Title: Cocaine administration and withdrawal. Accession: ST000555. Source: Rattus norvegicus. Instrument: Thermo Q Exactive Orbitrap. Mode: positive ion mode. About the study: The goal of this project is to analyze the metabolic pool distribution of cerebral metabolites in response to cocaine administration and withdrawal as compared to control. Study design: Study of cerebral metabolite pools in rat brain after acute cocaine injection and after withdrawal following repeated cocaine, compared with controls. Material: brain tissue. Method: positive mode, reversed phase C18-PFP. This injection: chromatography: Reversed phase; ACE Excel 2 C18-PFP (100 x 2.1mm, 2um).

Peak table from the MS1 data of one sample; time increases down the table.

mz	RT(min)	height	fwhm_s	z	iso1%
215.0	1.64	3.4e4	3	-	-
298.1	1.66	3.6e4	2	-	-
179.1	1.67	9.7e4	2	-	-
412.0	1.67	6.3e4	2	-	-
224.1	1.67	4.1e4	24	-	-
218.1	1.67	3.3e4	4	-	-
259.0	1.68	5.6e4	2	1	23
404.2	1.68	2.8e4	3	-	-
217.2	1.69	8.4e4	3	-	-
100.2	1.70	7.1e4	2	-	-
414.1	1.70	4.4e4	2	-	-
366.2	1.70	1.3e5	2	1	17
150.1	1.70	8.2e4	3	-	-
413.1	1.70	6.1e4	3	-	-
243.3	1.72	1.1e5	2	1	23
485.4	1.72	2.9e4	3	-	-
384.9	1.73	3.3e4	2	1	23
525.4	1.73	5.4e4	3	1	17
283.0	1.74	1.1e5	2	1	23
249.1	1.74	9.2e4	2	-	-
145.2	1.74	8.1e4	19	-	-
346.1	1.74	6.0e4	11	1	32
519.9	1.74	3.5e4	2	-	-
216.1	1.75	1.1e5	2	-	-
305.7	1.75	4.9e4	3	-	-
250.1	1.76	1.2e5	2	-	-
201.1	1.76	6.9e4	3	-	-
220.0	1.76	5.9e4	5	-	-
202.0	1.76	4.4e4	6	-	-
184.1	1.76	4.1e4	3	-	-
357.8	1.76	3.6e4	2	-	-
228.2	1.77	3.8e4	2	-	-
222.1	1.78	2.9e4	7	-	-
458.0	1.79	4.4e4	3	-	-
333.2	1.79	3.3e4	2	-	-
185.2	1.80	6.0e4	13	-	-
95.4	1.80	5.2e4	7	-	-
279.1	1.80	4.3e4	3	-	-
204.2	1.80	3.2e4	6	-	-
251.2	1.81	9.4e4	2	1	29
